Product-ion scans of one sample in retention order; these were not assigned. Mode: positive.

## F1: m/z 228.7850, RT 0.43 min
83.0618 5
88.0394 5
93.0447 11
95.0616 6
110.0711 100
111.0742 6
112.0397 5
112.0856 4
115.0520 5
116.0717 4
120.0560 4
122.0676 7
136.0484 4
136.0892 4
156.0767 4
158.0894 5
162.0652 4
165.0782 10
175.1182 31
189.0739 5
190.0608 23
225.1003 5

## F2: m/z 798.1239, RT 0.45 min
160.0750 100
161.0783 11
177.1016 9
622.0276 20
623.0317 2

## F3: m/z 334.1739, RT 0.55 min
95.0635 6
105.0332 36
106.0370 8
110.0709 11
111.0757 7
121.0478 6
129.1060 7
149.0583 100
150.0634 17
154.9400 6
156.0751 34
160.0974 9
160.9060 6
188.0202 5
190.0220 7
196.0563 9
227.0436 7
239.1101 8
257.1237 20
267.1037 6
280.0846 6
317.0542 6

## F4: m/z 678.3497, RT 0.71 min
129.1023 8
143.0781 9
147.1121 18
171.1481 37
191.0843 17
199.1439 25
219.0793 9
226.1244 8
244.1257 15
245.1129 9
257.1763 6
262.1398 56
268.1615 17
276.9778 6
286.1806 28
334.1117 12
393.1790 25
480.2129 68
481.2179 23
579.2852 15
622.0192 7
678.3501 100

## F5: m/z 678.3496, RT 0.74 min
129.0975 10
130.0833 8
147.1075 8
171.1495 31
191.0826 9
199.1421 27
219.0798 15
244.1288 6
262.1367 30
268.1634 11
286.1759 19
296.0069 8
333.1876 11
334.1092 27
393.1769 7
433.1688 6
457.9977 6
480.2116 28
481.2181 9
579.2834 14
581.2816 6
678.3510 100

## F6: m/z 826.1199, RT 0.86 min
146.0594 3
188.0698 31
189.0722 4
205.0966 9
540.0069 3
622.0286 100
623.0322 14
624.0386 2

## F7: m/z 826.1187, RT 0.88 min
188.0699 29
189.0726 4
205.0966 9
622.0283 100
623.0331 14

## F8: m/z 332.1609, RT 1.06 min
98.9852 7
102.0519 7
105.0341 18
105.0695 9
106.0421 7
115.0506 12
129.1035 6
149.0595 100
150.0675 16
158.0899 12
159.0876 20
167.0848 6
177.0525 7
185.0901 7
197.0523 7
202.9652 7
211.1177 8
213.0926 7
216.0485 7
245.0916 7
313.2085 9
314.2071 8

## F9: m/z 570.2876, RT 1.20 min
110.0722 11
110.0931 4
110.1038 5
111.0726 7
112.0478 4
130.0344 4
164.1157 14
171.0785 4
203.0653 4
209.1370 100
210.0900 3
210.1399 14
219.1338 12
237.1325 39
238.1379 4
328.1807 4
334.1471 9
335.1549 7
352.1517 5
383.8637 4
552.2852 7
570.2919 30

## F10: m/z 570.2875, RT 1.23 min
110.0719 34
164.1178 22
165.1142 5
193.1284 4
203.0590 4
209.1393 100
210.1151 4
210.1417 22
219.1289 5
222.1356 4
237.1324 47
238.1383 15
334.1497 11
344.9266 5
352.1649 14
411.1794 4
421.1824 4
436.9818 5
457.1942 6
535.2742 4
552.2757 11
570.2851 23

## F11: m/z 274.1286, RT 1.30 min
83.0616 6
91.0555 17
92.0577 3
93.0447 10
107.0501 4
110.0714 100
110.1103 7
117.0539 3
119.0494 27
136.0471 8
136.0770 56
146.0590 7
167.0952 5
181.1090 10
183.0110 3
228.0585 4
228.1116 27
229.1118 4
235.0771 4
240.1105 7
253.0939 8
256.1141 5

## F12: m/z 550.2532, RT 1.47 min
104.0533 13
106.0464 7
143.0805 32
171.1493 69
171.1935 9
173.0432 6
187.1104 8
191.0833 100
191.1182 7
192.0840 8
199.1438 36
200.1379 8
203.0622 6
219.0781 10
265.0841 28
266.0860 6
268.1669 15
286.1785 23
301.1382 6
352.1134 29
437.1974 8
491.0808 6

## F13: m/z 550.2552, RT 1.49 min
104.0485 11
143.0816 45
149.8988 6
159.1142 10
170.0777 5
171.1470 85
187.1091 12
191.0840 100
193.0781 7
199.1446 27
200.1483 6
217.0877 14
219.0783 33
220.0747 10
267.1099 5
268.1655 31
269.1682 6
286.1760 20
299.0739 6
307.0381 6
352.1132 16
547.9955 6

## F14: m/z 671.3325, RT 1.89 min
138.0643 6
166.0589 13
167.0907 9
175.0635 5
195.0849 17
204.0730 6
209.1397 13
211.1207 16
219.1409 5
222.0862 18
237.1308 8
239.1134 100
240.1157 11
241.1180 5
338.1813 54
339.1811 10
352.1621 6
380.1542 6
453.2079 20
512.2411 6
540.2455 7
671.3349 42

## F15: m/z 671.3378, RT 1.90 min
166.0599 9
167.0903 7
178.0561 4
195.0864 20
209.1394 10
211.1180 12
219.1358 5
221.1007 7
222.0867 20
237.1329 4
239.1123 100
240.1178 12
334.1541 5
338.1825 29
339.1818 9
453.2111 7
454.2018 4
540.2386 7
552.2763 4
570.2877 4
623.0366 4
671.3346 44

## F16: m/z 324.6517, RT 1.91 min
110.0720 100
119.0506 15
136.0770 28
137.0801 7
166.0589 9
172.0773 6
174.0939 8
181.1044 9
192.0979 7
207.1077 6
224.0535 8
225.0984 6
228.1114 36
253.0952 23
255.1127 6
273.1337 17
279.0530 5
281.0898 7
284.0986 19
300.1150 7
301.1252 29
302.1307 5

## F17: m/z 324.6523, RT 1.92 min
93.0468 7
110.0712 100
111.0715 10
136.0758 21
159.0665 5
162.0494 8
166.0601 11
174.0951 8
181.1084 15
211.0893 5
225.1033 5
228.1120 24
229.1148 4
240.1163 8
253.0937 23
254.0906 5
271.1007 5
273.1327 18
284.1014 18
299.1117 13
301.1309 20
302.1292 6

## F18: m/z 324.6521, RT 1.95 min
93.0444 4
110.0714 100
111.0741 6
119.0490 6
136.0509 4
136.0751 26
146.0605 4
166.0600 8
181.1076 10
228.1118 34
229.1125 6
235.0818 5
253.0919 24
254.0961 4
271.1014 4
273.1324 14
284.1019 17
285.1060 4
299.1135 13
300.1158 4
301.1281 22
302.1306 3

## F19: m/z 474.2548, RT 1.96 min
86.0934 11
141.0659 10
143.1196 11
145.0706 8
159.0802 15
171.1124 15
172.0949 8
173.0503 21
177.0803 10
187.0744 12
189.1220 15
197.1257 9
198.0810 10
214.1554 14
223.1071 8
244.0927 8
286.1400 100
287.1419 14
297.1598 12
308.1012 7
343.1579 8
357.1779 12

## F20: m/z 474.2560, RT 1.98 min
86.1219 9
87.0995 7
127.0488 10
143.1178 9
159.0763 21
171.1135 51
173.0562 20
187.0734 30
189.1204 20
198.0825 11
214.1503 18
216.0981 13
244.0921 8
286.1398 100
287.1453 7
297.1550 11
311.1696 14
329.1825 11
330.1873 8
343.1592 12
357.1785 14
438.2312 7

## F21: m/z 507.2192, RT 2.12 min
130.0675 16
155.0807 6
159.0915 100
159.1526 5
160.0924 12
170.0515 5
170.1415 7
246.0392 6
246.1200 8
256.1046 5
268.1124 7
268.1816 5
274.1201 7
316.1268 16
331.2115 6
333.1539 16
343.1272 5
368.9666 6
407.0657 5
434.1150 5
453.9072 5
472.1823 5

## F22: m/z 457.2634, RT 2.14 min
98.0232 26
100.0533 26
115.0517 35
132.0760 90
143.0811 27
158.0933 96
171.1491 100
172.1105 29
175.1183 57
183.1107 31
184.0702 44
199.1434 53
200.1413 26
209.0538 84
215.1126 96
226.0832 97
243.1077 74
270.1864 29
279.1414 51
280.1269 32
286.1471 85
374.2144 67

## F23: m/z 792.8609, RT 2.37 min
144.0681 20
157.0956 15
167.0347 24
170.0429 25
185.0949 17
186.0740 100
188.0567 16
204.0841 80
272.0762 24
290.0858 89
291.0874 15
298.1760 15
308.0888 33
308.1613 21
417.2181 20
456.7503 31
558.2865 85
558.7927 77
559.2949 26
615.3189 32
639.2992 21
640.3088 15

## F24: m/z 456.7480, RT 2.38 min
86.0963 8
145.0972 11
157.0960 100
158.0946 18
171.1125 25
173.0917 11
175.1176 16
181.0965 23
183.1479 18
185.0915 66
199.1058 19
215.1134 17
232.1393 9
252.1324 16
269.1247 9
280.1643 8
308.1614 9
312.1293 11
329.1552 16
346.1815 11
383.1691 9
417.2199 23

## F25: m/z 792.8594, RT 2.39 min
126.0576 24
138.0524 16
144.0637 29
151.0373 19
167.0320 23
168.0624 17
185.0894 22
186.0747 87
197.0382 22
204.0866 75
254.0647 16
272.0739 18
290.0864 100
298.1759 26
308.0947 21
456.7469 39
457.2431 17
558.2856 73
558.7862 82
559.2885 32
615.3246 26
639.3183 41

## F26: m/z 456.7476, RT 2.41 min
145.0963 11
157.0965 100
158.0934 31
171.1122 21
172.1098 10
173.0913 12
175.1182 22
181.0956 15
183.1486 20
185.0905 57
186.0919 11
199.1066 21
211.1436 6
215.1127 18
232.1394 12
252.1351 10
280.1631 7
308.1619 12
312.1266 13
329.1543 16
384.1955 6
417.2185 26

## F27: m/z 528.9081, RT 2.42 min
121.0272 46
126.0538 60
138.0538 63
144.0645 74
151.0373 22
157.0975 61
167.0331 60
168.0632 35
171.1129 21
185.0901 81
186.0745 65
196.0616 25
197.0444 100
198.0404 30
204.0856 25
214.0693 19
215.0540 26
290.0847 72
308.1591 20
312.1281 18
417.2155 26
518.2623 27

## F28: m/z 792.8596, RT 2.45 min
86.0996 16
97.0594 14
126.0534 29
138.0528 51
144.0632 21
168.0641 41
185.0906 36
186.0755 65
197.0460 22
204.0871 99
215.0558 29
272.0749 33
290.0849 100
298.1728 21
308.0941 32
558.2877 70
558.7862 33
559.2951 29
559.7814 16
615.3257 35
639.3148 24
639.8119 18

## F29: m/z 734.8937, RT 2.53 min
84.0865 5
130.0507 6
147.0779 9
227.1009 8
244.1277 100
245.1292 11
246.1316 5
328.1746 5
354.1745 8
355.1524 5
358.1770 4
401.2339 5
427.2148 5
450.2522 6
464.2393 7
478.7429 6
546.2715 5
555.2724 8
601.2625 6
700.3245 7
726.3856 5
734.8902 15

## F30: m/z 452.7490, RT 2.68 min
112.0757 16
130.0852 80
140.0811 12
155.1159 21
157.0955 17
158.0929 12
171.1487 27
173.1277 30
175.1093 43
185.0916 61
199.1426 27
201.1228 10
203.1033 28
212.1373 22
231.1145 10
255.1445 100
256.1479 17
272.1712 30
284.1602 16
312.1671 12
356.1913 13
373.2167 15

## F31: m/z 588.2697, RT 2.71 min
110.0725 87
115.0497 43
136.0775 23
157.0598 64
171.1127 76
174.0866 28
181.0953 31
185.0543 39
187.1451 22
199.1049 30
202.0829 39
228.1331 21
239.1128 56
244.0930 37
257.1242 100
258.1245 20
282.1057 26
301.1316 37
365.1400 23
420.1839 23
487.7307 96
488.2354 31

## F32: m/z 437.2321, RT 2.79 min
110.0707 66
120.0806 89
162.0684 17
165.0767 14
166.0860 37
179.0932 17
189.0756 14
190.0606 21
207.0859 39
217.0713 12
224.1118 23
224.1727 17
235.0811 88
252.1079 100
266.1564 22
269.1325 15
276.1497 16
304.1396 13
328.1379 13
346.1506 18
363.1719 18
380.2018 20

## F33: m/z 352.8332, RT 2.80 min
93.0447 12
110.0709 100
112.0886 9
120.0825 8
125.0695 7
136.0768 33
156.1013 8
165.0777 12
166.0600 10
181.0996 13
190.0606 10
225.0956 8
230.1568 11
235.0777 8
236.0669 9
236.1250 7
253.0929 24
277.1356 26
294.1640 9
301.1384 9
313.2042 7
315.1641 8

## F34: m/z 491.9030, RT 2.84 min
84.0816 28
86.0982 40
110.0714 100
120.0794 83
130.0851 32
143.0447 27
147.1134 37
181.1078 25
183.1110 33
185.0562 40
187.1438 31
200.1363 21
201.1234 21
209.1033 42
211.1053 21
225.0952 23
228.1334 22
235.1102 23
253.0925 24
292.1057 29
310.1149 67
432.2811 22

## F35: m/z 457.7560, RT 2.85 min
84.0437 5
157.1064 5
169.1076 17
183.1109 22
187.1031 5
197.1025 13
203.1004 5
228.1336 18
229.1166 13
254.1575 6
294.1412 6
299.2137 16
327.2086 11
342.2078 4
353.2255 9
370.2571 18
421.1999 8
425.2079 23
426.2157 6
442.2394 100
443.2432 18
444.2402 4

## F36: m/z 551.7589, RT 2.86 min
104.0533 11
112.0865 24
116.0723 15
129.1033 11
157.1049 11
158.0913 10
170.0604 12
170.1194 9
185.0938 9
186.1183 9
188.0730 15
197.1251 18
215.1409 27
227.1118 11
233.0951 32
243.1378 13
245.1233 15
261.0914 14
262.1495 100
263.1568 24
270.1055 12
531.2617 9

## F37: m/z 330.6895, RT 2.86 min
84.0834 25
105.0359 10
110.0713 63
111.0899 9
112.0771 10
114.0899 9
122.0694 11
129.1006 100
130.1023 11
149.0594 73
152.1415 11
156.0748 41
159.1123 62
183.1135 17
183.1525 13
216.0970 27
225.1656 10
234.1309 14
242.1825 11
247.1093 39
248.1078 13
299.2418 9

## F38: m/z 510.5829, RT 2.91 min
102.0553 22
110.0711 63
122.0697 20
136.0752 100
167.0915 30
173.0908 18
175.1183 61
178.1325 19
195.0868 38
201.0873 35
224.1122 26
252.1075 45
287.1344 29
304.1594 32
309.1304 36
337.1970 24
380.1687 43
417.2428 52
422.2105 26
488.2813 66
489.2829 30
493.2499 28

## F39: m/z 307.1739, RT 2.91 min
84.0813 40
104.0534 13
111.0922 5
129.1019 100
130.0849 23
138.1263 6
142.0680 9
147.1122 17
153.1008 45
154.1031 11
159.1110 36
181.1309 7
183.1470 16
187.0889 16
190.0703 6
200.1751 5
201.1031 19
210.1574 13
228.1676 6
229.0977 9
238.1550 5
278.1505 17

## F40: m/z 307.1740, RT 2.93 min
84.0814 32
104.0541 10
114.0877 6
129.1016 100
130.0837 26
130.1077 6
139.0838 7
142.0710 15
147.1103 8
153.0996 23
159.1121 42
183.1486 5
187.0901 11
190.0697 5
201.1026 29
210.1595 14
228.1660 4
229.0991 15
235.0961 5
256.1635 11
278.1523 9
282.1620 5

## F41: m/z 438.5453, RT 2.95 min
86.0979 9
110.0714 100
112.0866 5
136.0764 10
143.1178 44
144.1206 5
201.1230 7
213.1353 5
252.1439 5
253.0931 18
277.1393 24
294.1658 12
322.1168 7
334.1710 19
334.6710 5
340.1246 5
367.2209 7
384.1866 6
395.2146 7
405.6832 7
435.2034 9
436.2033 5

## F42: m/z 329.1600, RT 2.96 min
86.0961 5
93.0457 6
110.0713 100
112.0849 6
123.0546 5
136.0749 15
140.0832 5
143.1160 9
149.0608 7
157.0588 4
181.1053 5
184.1125 4
190.0602 5
201.1191 4
213.1309 5
225.0962 5
230.1586 4
253.0919 14
277.1395 18
278.1517 4
284.1030 4
294.1654 7

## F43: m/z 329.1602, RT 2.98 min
86.0963 7
110.0711 100
111.0744 6
112.0873 5
136.0755 11
140.0824 8
143.1161 5
157.0636 6
165.0756 8
180.0818 6
190.0591 8
213.1306 9
225.0955 7
230.1588 6
234.1330 7
235.0821 7
236.0630 4
253.0914 10
277.1367 16
278.1426 5
294.1675 10
316.1516 4

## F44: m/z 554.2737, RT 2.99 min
120.0804 100
121.0828 20
141.0658 15
158.0921 17
159.0762 34
175.1169 19
187.0707 37
189.0846 8
217.0803 13
233.1626 28
243.1462 14
257.1598 8
274.1044 9
288.1319 7
334.1360 26
335.1466 7
370.1367 7
371.2039 8
388.1469 8
428.2201 12
445.2508 50
446.2563 10

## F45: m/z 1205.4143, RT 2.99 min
314.1341 13
401.1618 6
408.1504 4
443.1693 4
588.2269 4
718.3301 20
719.3324 6
721.2677 6
791.2874 4
808.3035 11
809.2986 3
847.3663 4
903.3605 6
921.3821 14
922.3887 9
1036.4211 7
1037.3853 5
1107.4495 4
1125.4567 100
1126.4613 56
1127.4612 19
1128.4603 5

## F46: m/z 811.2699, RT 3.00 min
136.0752 19
159.0758 17
170.0431 17
187.0701 44
201.1217 15
205.0805 91
296.1241 17
302.0979 22
314.1335 33
346.0854 21
383.1562 28
401.1656 33
417.1241 41
509.1496 16
514.2518 17
552.1929 17
580.1880 23
629.2768 57
630.2793 18
695.2152 30
718.3245 100
719.3265 36

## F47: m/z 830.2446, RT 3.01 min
136.0742 7
159.0756 15
187.0688 19
205.0800 17
302.0963 10
417.1252 12
629.2744 7
674.2305 6
697.2308 9
718.3257 17
745.7399 8
746.2416 6
754.7488 7
782.2824 14
782.7852 9
790.2646 100
790.7645 71
791.2664 34
791.7736 8
793.2719 25
793.7770 13
824.2645 8

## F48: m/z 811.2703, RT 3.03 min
136.0736 23
187.0704 48
201.1206 21
203.0636 16
205.0808 84
229.1185 15
251.1017 16
279.0998 15
302.0984 32
314.1321 38
346.0887 21
383.1566 39
401.1656 32
417.1230 48
514.2527 15
552.1922 20
580.1859 19
629.2786 59
695.2131 25
718.3251 100
719.3266 32
806.2473 16

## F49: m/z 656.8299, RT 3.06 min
105.0656 21
159.0918 11
181.0600 17
188.1025 9
199.0693 15
216.0965 100
217.1000 9
227.1022 9
242.1494 13
284.1579 8
296.1577 7
324.1549 25
325.1575 7
329.1788 17
333.1896 25
334.1917 7
413.1796 7
482.2387 9
510.2365 8
528.2440 11
559.2857 21
560.2913 7

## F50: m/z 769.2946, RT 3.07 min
104.0514 23
136.0741 45
188.0715 35
198.1243 17
226.1183 45
233.0956 100
234.0971 13
244.1638 48
259.0950 13
261.0891 97
331.1956 26
373.1855 17
390.1318 15
418.2259 16
505.1574 41
508.1711 13
565.2985 22
640.2244 13
668.2247 18
729.3139 49
729.8106 34
730.3212 18

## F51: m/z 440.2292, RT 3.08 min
86.0956 11
110.0717 100
112.0871 7
132.1034 7
136.0782 15
143.1173 51
144.1218 7
155.0931 10
157.0636 8
181.1081 7
253.0931 17
271.1018 11
277.1406 23
294.1672 14
334.1762 23
334.6812 8
367.2204 12
384.1821 7
392.1866 7
395.2203 10
435.2025 20
435.7063 10

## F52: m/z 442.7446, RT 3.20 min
110.0717 12
132.1009 23
141.1010 12
143.1177 17
169.0967 25
183.1266 14
211.1172 100
212.1195 12
213.0831 11
227.0653 11
228.1454 12
241.1698 12
255.1083 16
272.1361 70
273.1369 13
368.2404 40
381.1995 19
382.2059 14
392.1643 17
396.2344 37
409.1912 38
410.1960 13

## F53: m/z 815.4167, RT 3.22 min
101.0721 11
104.0528 20
149.0735 29
175.1184 17
200.1383 18
243.0785 16
257.1236 16
260.1054 99
261.1088 11
339.1644 12
357.1765 11
371.1373 13
388.1638 91
389.1677 17
389.2500 14
487.2318 27
615.3446 100
616.2747 13
616.3489 30
743.4041 34
744.4075 12
815.4157 26

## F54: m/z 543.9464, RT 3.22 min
101.0713 22
104.0529 32
149.0734 36
175.1178 78
183.1119 30
187.1442 38
199.1062 60
200.1385 31
215.1371 22
227.1014 57
228.1344 24
240.0966 30
243.0788 24
257.1230 33
260.1055 100
271.1752 30
328.1494 48
339.1656 30
388.1641 81
389.2504 54
487.2330 36
518.2938 40

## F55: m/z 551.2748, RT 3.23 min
84.0449 33
101.0730 19
104.0524 66
149.0730 63
158.0924 23
175.1178 100
183.1118 44
187.1445 27
199.1076 34
200.1371 25
213.0857 28
227.1013 28
229.1136 19
240.0977 23
243.0798 22
257.1247 19
260.1057 56
308.1778 31
328.1474 23
388.1633 47
389.2515 61
518.2879 29

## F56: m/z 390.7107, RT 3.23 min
110.0711 100
115.0865 11
116.0685 9
133.0973 5
140.0795 6
158.0945 14
166.0593 5
175.1178 59
197.1293 14
212.1160 12
212.1385 7
213.1313 8
217.1364 5
245.1235 6
254.1608 6
255.1430 34
257.1393 23
272.1690 42
279.1566 6
285.1309 9
362.1838 7
383.2187 8

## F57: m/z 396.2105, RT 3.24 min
84.0818 10
104.0531 18
114.0911 8
129.1018 100
130.1049 8
133.0312 14
150.0582 15
153.1016 20
159.1123 77
181.1328 16
183.1481 12
187.1067 9
201.1044 26
210.1591 25
228.1698 10
229.0993 11
256.1649 13
281.0978 9
315.2009 10
353.2173 16
355.2325 9
378.1503 12

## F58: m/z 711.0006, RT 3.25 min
141.1022 16
169.0961 26
175.1196 17
187.1073 24
213.0846 27
215.1017 56
240.1330 25
276.1654 36
314.1706 20
331.1229 18
355.1601 100
356.1627 18
454.2299 19
460.7004 84
461.2021 42
468.2468 21
492.2418 49
607.2681 14
670.3043 29
687.3299 18
708.3189 48
709.3182 18

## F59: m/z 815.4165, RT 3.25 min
104.0529 13
149.0726 17
175.1203 14
200.1385 19
243.0784 17
257.1242 10
260.1056 69
261.1079 15
339.1670 9
340.1493 9
357.1750 9
371.1377 12
388.1634 73
389.1662 15
389.2521 10
487.2310 17
615.3453 76
616.3473 23
682.3530 10
743.4048 25
813.3985 100
815.4086 33

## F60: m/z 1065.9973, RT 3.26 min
169.0953 12
215.1018 20
240.1329 16
276.1651 11
314.1694 15
355.1597 43
356.1640 10
454.2295 14
468.2447 16
492.2441 13
553.2935 11
781.4080 12
897.4307 16
908.9153 45
909.4109 39
909.9105 22
910.4194 10
920.3949 100
921.4014 43
922.3998 14
1019.4623 10
1065.9956 79

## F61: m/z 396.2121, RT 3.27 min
84.0820 15
104.0536 19
129.1021 100
130.1064 8
133.0321 14
150.0578 18
153.1020 26
159.1127 77
181.1328 10
183.1486 14
187.1074 10
200.1758 10
201.1049 26
210.1599 30
228.1711 12
229.1012 10
233.0946 8
256.1636 10
315.2031 8
353.2172 13
355.2339 7
378.1536 9

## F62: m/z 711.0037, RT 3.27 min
141.1022 29
169.0979 57
175.1161 16
185.0911 27
187.1066 28
213.0878 25
215.1040 49
240.1323 26
244.0918 25
276.1660 39
314.1742 36
334.1755 35
355.1624 83
356.1631 21
440.2534 18
460.7027 100
461.2021 32
468.2408 30
492.2421 34
670.3023 22
708.3188 54
709.3952 44

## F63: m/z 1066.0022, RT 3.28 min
141.1022 12
186.1211 11
215.1024 29
240.1363 31
265.1304 10
314.1693 16
355.1645 29
454.2287 11
468.2421 12
492.2439 16
607.2668 13
670.3017 14
708.3163 17
781.4004 22
869.4435 11
908.9174 36
909.4276 46
909.9277 14
920.3986 100
921.4047 41
922.3939 16
1066.0020 57

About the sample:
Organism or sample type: Mus musculus
Mass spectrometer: impact
Sample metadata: extract: methanol-water (1:1); health: colorectal cancer; material: caecum tissue; method: C18 RP-UHPLC, Bruker Maxis Impact, positive ESI
Study: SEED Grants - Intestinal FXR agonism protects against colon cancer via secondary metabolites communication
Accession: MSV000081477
